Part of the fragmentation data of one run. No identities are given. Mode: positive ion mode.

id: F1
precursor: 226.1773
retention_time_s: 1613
m/z	Relative intensity
163.1625	3
173.0949	31
191.1584	34
208.1445	100
209.1487	69

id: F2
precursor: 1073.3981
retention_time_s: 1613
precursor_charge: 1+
m/z	Relative intensity
306.9332	11
349.0777	15
434.1155	11
435.1109	62
480.0741	8
481.0724	28
511.0991	11
512.1077	14
513.0982	100
531.1083	8

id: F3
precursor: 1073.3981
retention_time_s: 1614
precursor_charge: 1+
m/z	Relative intensity
434.9973	37
512.1926	15
513.1779	77
568.1708	11
569.1573	75
961.2931	46
985.5182	22
1017.4038	100
1018.5348	11
1041.5867	11

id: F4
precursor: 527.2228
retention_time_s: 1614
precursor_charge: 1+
m/z	Relative intensity
187.0104	9
229.1529	13
275.1133	100
393.1745	36
439.1349	37
471.1605	89

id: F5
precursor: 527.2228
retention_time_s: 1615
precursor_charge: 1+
m/z	Relative intensity
187.0418	3
229.1282	13
393.2657	5
439.1406	10
471.1826	100
509.3984	6

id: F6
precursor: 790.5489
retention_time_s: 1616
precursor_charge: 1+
m/z	Relative intensity
184.0699	17
591.4175	14
605.7527	100
703.5522	17
730.5854	21
731.5935	24
740.4962	9
768.9644	9
772.6799	40
773.6733	13

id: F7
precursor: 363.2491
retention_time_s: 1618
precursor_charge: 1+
m/z	Relative intensity
95.0844	4
109.0994	4
149.0213	100
251.0420	3
307.1044	6

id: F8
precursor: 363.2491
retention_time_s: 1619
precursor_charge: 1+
m/z	Relative intensity
99.0347	31
148.9451	13
247.0689	100
265.0486	27
303.1615	3
345.3309	10

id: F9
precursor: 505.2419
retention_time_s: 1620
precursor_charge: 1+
m/z	Relative intensity
271.0737	18
379.2393	18
409.2219	28
417.1527	23
427.2385	15
449.3285	15
460.2877	15
473.2087	100
487.3230	21
488.4224	18

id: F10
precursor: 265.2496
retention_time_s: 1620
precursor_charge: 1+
m/z	Relative intensity
95.0844	10
97.1000	11
109.0998	9
111.1154	7
135.1150	9
149.1303	7
222.9735	36
223.9749	25
247.2386	29
265.2487	100

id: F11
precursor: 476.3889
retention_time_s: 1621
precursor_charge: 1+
m/z	Relative intensity
133.0841	15
207.9703	6
222.9738	10
223.9748	43
224.9757	83
309.2745	100

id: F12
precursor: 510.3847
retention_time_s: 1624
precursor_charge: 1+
m/z	Relative intensity
104.1057	100
124.9982	3
184.0707	17
449.2345	5
510.3841	42

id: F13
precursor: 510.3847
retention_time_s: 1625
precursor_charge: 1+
m/z	Relative intensity
104.0562	27
167.9521	7
183.9575	5
433.3575	6
449.2514	100
451.4651	7
492.4330	14
493.4026	11

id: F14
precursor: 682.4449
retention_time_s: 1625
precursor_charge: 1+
m/z	Relative intensity
117.0898	4
133.0843	32
177.1094	10
184.0715	4
353.1824	31
525.2083	5
581.2756	45
637.3328	100

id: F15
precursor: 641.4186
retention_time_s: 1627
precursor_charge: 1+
m/z	Relative intensity
219.0708	100
521.3876	7
580.3143	4
581.3657	4
582.4788	5
583.5765	9
585.3457	11
623.4797	10
624.3801	12
632.7780	5

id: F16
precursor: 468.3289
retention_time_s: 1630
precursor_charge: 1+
m/z	Relative intensity
294.3116	57
295.3149	33
296.3181	100
312.3215	20
313.3249	15
314.3284	44
393.2890	4
394.2925	16
450.3183	32
468.3290	27

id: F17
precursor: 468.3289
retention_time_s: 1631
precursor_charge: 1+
m/z	Relative intensity
312.3073	8
313.3144	10
314.3248	14
425.3765	4
448.4811	5
449.3817	24
450.3330	100

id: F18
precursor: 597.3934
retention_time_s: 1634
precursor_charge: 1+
m/z	Relative intensity
219.1402	100
512.4393	17
524.4037	5
536.9670	3
541.2421	3
579.3328	13
580.3897	28
597.3950	9

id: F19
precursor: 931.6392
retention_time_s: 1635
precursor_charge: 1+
m/z	Relative intensity
448.4676	18
466.4128	100
721.6674	11
846.4384	22
865.8994	8
870.4645	11
872.5326	12
899.5248	9
913.7275	21
914.6559	8

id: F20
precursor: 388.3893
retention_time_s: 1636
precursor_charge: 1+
m/z	Relative intensity
119.0840	100
165.0887	3
268.2961	25
270.3115	4
388.3887	70

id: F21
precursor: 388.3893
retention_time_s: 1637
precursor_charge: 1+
m/z	Relative intensity
118.9844	42
259.0914	42
268.2179	100
268.9969	4
315.0364	44
328.2129	4
370.2417	18
371.2246	41

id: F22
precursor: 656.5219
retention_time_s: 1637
m/z	Relative intensity
97.0999	9
111.1152	6
117.0893	10
133.0841	100
177.1095	23
510.2913	3

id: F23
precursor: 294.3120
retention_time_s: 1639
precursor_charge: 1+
m/z	Relative intensity
139.1285	9
149.0992	12
166.9335	8
234.0909	38
237.1770	18
252.1048	14
259.0892	7
276.2261	100
277.1298	60
292.1013	8

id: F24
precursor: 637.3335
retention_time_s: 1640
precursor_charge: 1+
m/z	Relative intensity
165.0288	14
241.0590	7
297.1209	12
353.1827	100
393.0811	4
525.1506	5
525.2144	22
581.2083	9
581.2760	89
637.3333	89

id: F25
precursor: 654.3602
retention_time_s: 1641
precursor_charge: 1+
m/z	Relative intensity
596.2491	6
598.4447	5
636.5049	7
637.3718	100

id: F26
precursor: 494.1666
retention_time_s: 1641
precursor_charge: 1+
m/z	Relative intensity
104.1058	80
132.0508	30
184.0703	100
191.1398	31
240.0957	62
258.2705	36
321.3297	40
340.3430	28
362.0121	36
383.3055	29

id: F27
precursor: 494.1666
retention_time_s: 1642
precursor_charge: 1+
m/z	Relative intensity
339.3544	13
434.2948	8
435.2448	7
436.0843	12
445.2137	7
457.7204	11
458.4539	9
475.3770	73
476.3908	100
477.4177	22

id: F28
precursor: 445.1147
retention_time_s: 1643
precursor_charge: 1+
m/z	Relative intensity
120.9642	14
149.0428	39
176.9898	83
325.9833	11
341.0128	26
342.0136	67
359.0229	31
360.0239	100
405.7867	16
428.3441	12

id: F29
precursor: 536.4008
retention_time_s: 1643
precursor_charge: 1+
m/z	Relative intensity
104.1058	100
124.9983	9
149.0429	4
184.0709	35
281.0476	5
299.0580	6
536.4001	10

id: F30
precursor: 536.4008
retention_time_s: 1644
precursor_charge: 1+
m/z	Relative intensity
281.0315	22
449.2379	3
476.2685	12
477.2942	16
478.5165	4
503.1450	46
504.2429	4
518.4142	23
519.1801	100
520.1453	5

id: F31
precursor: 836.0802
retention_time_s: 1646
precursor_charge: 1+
m/z	Relative intensity
651.8524	5
719.5471	7
747.6250	5
748.5215	88
749.5106	17
776.7390	16
777.7229	7
817.6108	12
819.0945	100
819.9298	5

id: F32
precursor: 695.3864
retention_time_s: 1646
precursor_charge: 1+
m/z	Relative intensity
184.0704	7
353.1823	16
581.2713	36
637.3317	100
695.3842	13

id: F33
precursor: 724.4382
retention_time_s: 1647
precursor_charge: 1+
m/z	Relative intensity
133.0834	4
184.0704	36
204.0027	10
223.9436	4
353.1828	22
369.8522	4
413.0218	3
581.2706	37
603.5239	4
637.3311	100

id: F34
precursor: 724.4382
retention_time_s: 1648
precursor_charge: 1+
m/z	Relative intensity
361.2563	3
496.3140	3
637.3173	100
638.2424	4
639.2480	4
706.4933	13
707.4886	6

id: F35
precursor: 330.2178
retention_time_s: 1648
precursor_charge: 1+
m/z	Relative intensity
95.0842	6
98.9834	4
123.1151	4
265.9379	4
270.2396	7
282.3104	7
294.3114	9
312.3216	100

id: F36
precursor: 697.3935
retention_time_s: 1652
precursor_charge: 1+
m/z	Relative intensity
577.4868	5
599.5739	37
612.1800	5
637.3182	9
638.4680	21
639.3800	100
640.0820	4
679.4520	9
680.5313	12

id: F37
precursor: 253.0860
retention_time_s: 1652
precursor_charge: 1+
m/z	Relative intensity
108.9251	58
109.0997	13
116.9665	47
126.9352	13
132.9611	21
168.9814	76
192.9999	15
195.0331	52
229.9202	100
239.9156	29

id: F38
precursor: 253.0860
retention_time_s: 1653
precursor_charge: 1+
m/z	Relative intensity
137.1792	5
177.0529	7
193.0245	29
195.0087	99
195.9253	6
197.1719	11
207.2515	7
211.0602	60
235.2476	100
236.3006	8

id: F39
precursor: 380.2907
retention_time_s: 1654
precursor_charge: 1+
m/z	Relative intensity
212.1040	2
268.1660	16
324.2280	11
380.2895	100

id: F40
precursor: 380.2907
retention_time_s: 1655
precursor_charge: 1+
m/z	Relative intensity
212.0851	6
268.1039	100
324.2126	73
362.2129	6
363.2707	5

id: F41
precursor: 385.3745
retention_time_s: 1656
m/z	Relative intensity
324.3219	100
385.3737	21

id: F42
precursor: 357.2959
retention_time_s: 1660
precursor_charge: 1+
m/z	Relative intensity
115.0375	46
227.9223	14
237.9195	4
267.9637	29
279.9523	4
287.0026	12
296.2896	5
316.8536	100
317.8535	5
326.8485	25

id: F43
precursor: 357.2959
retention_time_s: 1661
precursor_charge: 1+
m/z	Relative intensity
115.0436	37
133.0369	14
227.2022	15
245.1059	100
265.2525	17
283.2591	10
301.2909	10
315.0861	8
339.2388	41
340.1013	11

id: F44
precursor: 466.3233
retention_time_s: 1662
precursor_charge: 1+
m/z	Relative intensity
155.0083	4
294.3117	100
312.3218	42
392.2871	12
448.3124	19
466.3223	20

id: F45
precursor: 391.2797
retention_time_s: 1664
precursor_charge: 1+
m/z	Relative intensity
113.1465	28
148.9262	67
166.9959	10
251.0637	5
260.2954	3
261.0961	25
279.0730	100
355.3825	3
373.3803	18

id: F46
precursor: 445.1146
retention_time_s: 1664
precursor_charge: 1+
m/z	Relative intensity
91.0530	8
105.0322	26
105.0685	10
117.0683	13
149.0427	20
176.9893	8
311.2900	100
312.2935	32
341.0131	32
359.0235	50

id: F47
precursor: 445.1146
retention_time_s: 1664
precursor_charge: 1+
m/z	Relative intensity
311.2484	73
312.2627	20
341.0501	8
367.2843	3
385.2731	4
427.2871	9
428.4072	4
429.1985	100

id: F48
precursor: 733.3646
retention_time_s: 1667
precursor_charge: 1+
m/z	Relative intensity
184.0175	74
576.3340	100
635.4280	11
648.3092	11
670.3325	12
675.1388	16
676.5109	13
714.8873	15
715.7209	27
716.5404	39

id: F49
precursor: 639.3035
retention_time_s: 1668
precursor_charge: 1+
m/z	Relative intensity
393.0654	2
394.1026	3
395.0586	2
414.0443	1
527.2541	2
582.1753	7
583.3042	15
621.5705	1
630.5107	2
639.3034	100

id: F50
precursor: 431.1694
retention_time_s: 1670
m/z	Relative intensity
98.9830	63
161.0340	69
179.0443	30
208.9502	23
210.9471	11
225.0043	15
243.0149	10
311.2901	19
375.1068	11
431.1688	100

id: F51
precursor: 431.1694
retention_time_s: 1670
m/z	Relative intensity
160.9615	28
208.8586	8
210.9645	5
224.9301	13
311.2464	46
312.2842	19
318.9071	62
320.8705	100
375.0560	41
413.3231	7

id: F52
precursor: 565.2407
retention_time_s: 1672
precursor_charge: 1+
m/z	Relative intensity
215.1399	18
223.0485	36
239.0431	9
271.2017	24
279.1106	26
335.1725	10
377.0862	18
453.1163	18
509.1778	17
565.2394	100

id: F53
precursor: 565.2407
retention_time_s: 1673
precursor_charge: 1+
m/z	Relative intensity
215.1171	4
241.2192	8
271.1711	17
279.0684	11
335.1324	28
371.0928	5
453.1009	12
507.3253	6
509.2047	100
547.3840	8

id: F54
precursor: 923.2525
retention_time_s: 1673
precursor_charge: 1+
m/z	Relative intensity
299.0218	10
304.9360	7
315.0525	9
333.0278	7
333.0598	5
437.0280	7
477.0586	100
493.0895	82
495.0689	6
511.0994	7

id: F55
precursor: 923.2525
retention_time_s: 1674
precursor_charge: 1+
m/z	Relative intensity
477.0648	11
493.0859	100
494.2154	3
663.4186	4
923.2578	52

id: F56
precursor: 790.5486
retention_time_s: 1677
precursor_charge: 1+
m/z	Relative intensity
605.5519	100
692.6860	6
716.4861	7
731.6537	11
734.4506	7
747.4797	4
759.3641	4
762.4510	4
772.4644	38
773.6765	8

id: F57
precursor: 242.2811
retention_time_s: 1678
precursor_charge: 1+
m/z	Relative intensity
128.1294	8
158.0807	9
182.1960	27
183.0468	11
184.2232	13
200.0693	31
206.2105	28
224.1866	100
225.1653	67
225.8463	27

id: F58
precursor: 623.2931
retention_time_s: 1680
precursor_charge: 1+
m/z	Relative intensity
369.0674	22
378.0540	19
513.1788	24
536.4776	25
537.9872	25
551.0815	20
563.2661	43
587.4206	21
596.3392	25
605.2719	100

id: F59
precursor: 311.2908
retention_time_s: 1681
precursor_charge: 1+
m/z	Relative intensity
167.0626	7
177.1634	8
207.0176	10
233.0891	15
237.0822	7
251.0070	9
253.0537	7
265.2525	8
275.3001	21
293.2285	100

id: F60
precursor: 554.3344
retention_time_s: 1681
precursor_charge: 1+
m/z	Relative intensity
91.0532	23
104.1058	11
117.0684	42
129.0682	10
184.0708	60
185.0743	21
186.0753	8
199.1301	80
207.1140	11
311.2903	100

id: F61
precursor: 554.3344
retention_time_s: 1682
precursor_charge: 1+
m/z	Relative intensity
184.0880	20
199.0875	22
207.0554	100
221.0677	21
311.2737	66
325.1614	10
441.2660	13
519.3028	47
536.4106	30
537.5410	37

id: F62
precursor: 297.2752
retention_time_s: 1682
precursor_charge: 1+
m/z	Relative intensity
91.0531	19
95.0844	26
97.1000	14
109.0996	25
111.1154	16
123.1156	16
193.0982	23
229.2127	13
279.2275	25
297.2737	100

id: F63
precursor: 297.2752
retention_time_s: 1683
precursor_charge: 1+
m/z	Relative intensity
69.0269	36
193.1234	13
219.0490	31
229.2278	10
251.1881	10
261.2573	11
265.2927	9
279.1777	100
280.1375	10
281.0405	31

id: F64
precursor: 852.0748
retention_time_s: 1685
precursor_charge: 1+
m/z	Relative intensity
764.5541	4
765.6804	6
792.7495	3
793.6372	5
833.5724	8
834.4224	15
835.0829	100
835.7212	5

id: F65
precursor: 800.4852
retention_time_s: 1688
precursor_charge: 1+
m/z	Relative intensity
184.0777	100
579.9282	36
583.2552	52
593.6265	66
713.5098	34
728.7278	43
741.7716	81
754.4177	35
782.5873	96
783.4669	65

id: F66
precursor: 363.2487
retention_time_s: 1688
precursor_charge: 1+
m/z	Relative intensity
109.0997	3
121.0990	4
149.0212	100
251.0434	7
271.9599	6
307.1055	4
307.2582	5
322.8479	18
332.8412	5

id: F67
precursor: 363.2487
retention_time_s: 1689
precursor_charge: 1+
m/z	Relative intensity
148.9831	38
247.0536	100
265.2087	18
345.2041	12

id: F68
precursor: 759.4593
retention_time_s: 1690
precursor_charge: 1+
m/z	Relative intensity
183.9934	5
217.1460	10
219.1419	18
468.1969	27
524.3025	100
629.3410	8
630.2830	62
685.7533	4
686.4717	14
742.4772	14

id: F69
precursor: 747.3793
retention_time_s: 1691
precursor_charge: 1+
m/z	Relative intensity
184.0139	100
185.0428	9
506.3024	7
547.3431	5
548.5281	5
687.6492	5
689.2466	5
728.5795	4
729.6809	22
730.6431	12

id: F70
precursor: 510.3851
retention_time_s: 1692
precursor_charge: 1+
m/z	Relative intensity
104.1057	100
124.9982	4
184.0707	17
510.3839	44

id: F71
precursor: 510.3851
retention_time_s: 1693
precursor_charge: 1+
m/z	Relative intensity
104.0556	100
167.9366	13
184.0874	17
338.3394	26
449.3285	95
450.2996	26
451.3156	34
466.0554	21
492.3263	80
493.4913	55

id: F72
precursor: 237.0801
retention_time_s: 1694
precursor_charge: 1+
m/z	Relative intensity
116.9665	81
134.9767	11
195.0332	100
237.0802	7

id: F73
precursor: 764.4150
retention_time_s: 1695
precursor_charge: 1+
m/z	Relative intensity
184.0706	3
219.1710	9
242.0751	2
285.0805	5
327.1631	2
328.0854	13
518.2543	2
546.2487	34
736.4179	7
764.4133	100

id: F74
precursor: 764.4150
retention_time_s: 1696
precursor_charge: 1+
m/z	Relative intensity
285.0679	7
328.0286	13
546.2709	100
547.2681	15
708.4611	4
736.4724	20
737.5541	9
746.3939	3

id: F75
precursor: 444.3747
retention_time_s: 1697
m/z	Relative intensity
311.2936	100
339.2513	3
359.2480	3
385.2678	6
408.2592	6
415.0128	4
417.2668	3
426.3802	14
427.3333	16

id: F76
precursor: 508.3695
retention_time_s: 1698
m/z	Relative intensity
181.0612	30
184.1136	18
240.1012	51
421.3177	43
445.3376	16
449.2726	31
450.1801	30
452.3309	15
490.3635	100
491.2990	74

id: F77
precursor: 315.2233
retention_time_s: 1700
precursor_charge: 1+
m/z	Relative intensity
117.0741	100
187.1629	72
193.1823	34
255.2722	29
257.1511	16
259.1233	24
269.1957	32
271.8127	14
297.2206	82
298.2805	21

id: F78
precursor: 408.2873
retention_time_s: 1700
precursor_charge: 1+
m/z	Relative intensity
95.0843	40
107.0841	21
109.0998	44
121.0995	36
123.1152	32
135.1149	31
136.0408	100
137.1306	17
149.1303	47
163.1458	16

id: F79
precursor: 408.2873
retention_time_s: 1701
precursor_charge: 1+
m/z	Relative intensity
135.9951	100
149.0868	25
163.1028	23
177.1488	16
191.2321	22
203.1106	16
217.1460	28
273.2242	92
305.2028	39
391.2699	33

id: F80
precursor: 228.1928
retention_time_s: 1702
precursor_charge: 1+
m/z	Relative intensity
151.0851	3
175.0974	33
193.1129	88
210.1479	15
211.1067	100

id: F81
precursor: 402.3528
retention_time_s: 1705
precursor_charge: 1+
m/z	Relative intensity
156.1360	14
174.1463	100
269.2437	51
283.2589	6
311.2901	10
312.2935	37
313.2965	14
384.3422	4
402.3515	75

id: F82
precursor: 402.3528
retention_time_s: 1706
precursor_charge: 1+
m/z	Relative intensity
156.0992	8
174.0671	74
269.1876	100
283.2573	13
311.2451	8
312.3368	28
313.3580	32
384.3124	18
385.2191	4

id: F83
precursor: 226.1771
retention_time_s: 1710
m/z	Relative intensity
173.0445	26
191.1002	28
208.1463	100
209.0767	52

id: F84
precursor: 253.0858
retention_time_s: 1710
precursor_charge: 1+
m/z	Relative intensity
108.9250	60
116.9664	41
126.9355	13
132.9610	18
150.9536	18
168.9815	85
193.0000	14
195.0330	44
229.9201	100
239.9153	24

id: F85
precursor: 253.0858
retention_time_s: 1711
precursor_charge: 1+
m/z	Relative intensity
59.0492	19
150.9102	9
177.0389	12
192.9525	45
195.0868	78
209.1519	9
210.9789	63
217.1651	15
225.2152	14
235.1492	100

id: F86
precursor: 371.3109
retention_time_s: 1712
m/z	Relative intensity
128.9674	12
147.0111	10
241.1444	15
259.1015	52
265.2562	9
283.1497	18
309.2955	15
328.9370	47
353.2174	100
355.0443	20

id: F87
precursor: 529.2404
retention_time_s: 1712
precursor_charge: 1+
m/z	Relative intensity
95.0843	11
113.0946	100
122.0695	3
271.2024	3
279.1107	6
335.1727	7
361.0907	7
417.1516	12

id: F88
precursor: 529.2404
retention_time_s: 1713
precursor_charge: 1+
m/z	Relative intensity
113.0272	62
417.1419	100
441.2894	9
455.3852	20
469.3417	20
471.3130	15
494.2887	11
511.4453	43
512.4259	17
520.7879	9

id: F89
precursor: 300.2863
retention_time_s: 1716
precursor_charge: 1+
m/z	Relative intensity
240.0762	3
242.9731	4
258.2318	3
270.1376	8
282.1911	49
283.1913	100

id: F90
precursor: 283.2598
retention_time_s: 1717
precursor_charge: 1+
m/z	Relative intensity
171.0726	8
185.1507	6
199.1213	9
209.1339	4
227.1442	3
237.2371	5
247.2452	22
248.3140	9
265.1809	100
266.3040	13

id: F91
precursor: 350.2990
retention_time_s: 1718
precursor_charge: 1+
m/z	Relative intensity
244.0991	4
265.0300	5
277.0484	4
286.0886	7
290.0890	11
292.2779	4
306.3737	4
308.8545	4
332.2394	47
333.2700	100

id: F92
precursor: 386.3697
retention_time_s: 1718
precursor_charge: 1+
m/z	Relative intensity
297.2745	9
310.3053	9
324.3212	12
325.3249	100
354.2956	27
368.3105	6

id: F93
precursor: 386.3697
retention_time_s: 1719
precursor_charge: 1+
m/z	Relative intensity
297.3242	8
324.2820	12
325.2732	100
326.3692	9
327.1144	5
328.1563	6
344.2835	4
354.2970	32
368.2861	44
369.1793	15

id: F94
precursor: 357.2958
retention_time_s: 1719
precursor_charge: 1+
m/z	Relative intensity
115.0374	18
227.9221	45
237.9177	12
265.9376	5
267.9639	30
276.8117	9
298.8428	5
316.8538	100
317.8571	5
326.8488	22

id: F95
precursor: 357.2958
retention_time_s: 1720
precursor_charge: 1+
m/z	Relative intensity
114.9618	46
133.0763	26
227.1586	13
245.0953	100
265.3338	15
283.3460	14
312.2032	9
315.1886	14
339.1333	65
340.0948	19

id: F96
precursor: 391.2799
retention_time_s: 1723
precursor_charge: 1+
m/z	Relative intensity
113.0931	23
148.9607	81
166.9692	18
251.0619	7
261.0329	36
279.1683	100
373.2002	17
374.1913	3

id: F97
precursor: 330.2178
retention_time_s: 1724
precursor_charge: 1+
m/z	Relative intensity
175.0290	4
252.0708	4
254.0869	5
256.1023	4
270.1904	21
271.1506	5
303.0302	4
311.2910	4
312.2492	100
313.2193	87

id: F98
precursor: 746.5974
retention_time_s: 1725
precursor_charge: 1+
m/z	Relative intensity
183.9751	100
547.3889	9
605.6259	11
686.4053	5
690.4966	4
711.5144	6
727.9828	4
728.6112	20
729.6021	11
746.6024	8

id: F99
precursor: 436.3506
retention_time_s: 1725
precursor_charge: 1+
m/z	Relative intensity
98.9829	6
124.9981	15
184.0706	15
210.9468	1
436.3487	100

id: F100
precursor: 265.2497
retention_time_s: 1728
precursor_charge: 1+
m/z	Relative intensity
95.0843	11
97.1000	9
109.0997	9
121.0995	7
135.1150	8
222.9734	94
223.9749	74
224.9756	11
247.2385	21
265.2482	100

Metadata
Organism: Homo sapiens
Mass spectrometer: LTQ Orbitrap Velos
Preparation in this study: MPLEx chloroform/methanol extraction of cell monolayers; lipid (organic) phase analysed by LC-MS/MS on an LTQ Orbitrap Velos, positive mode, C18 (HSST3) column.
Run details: material: cultured lung cells, lipid extract; time: 24 h; treatment: mock infection; strain: Calu-3; extract: MPLEx chloroform/methanol, organic phase (lipids); method: lipidomics LC-MS/MS, positive mode, C18 column, LTQ Orbitrap Velos
Title: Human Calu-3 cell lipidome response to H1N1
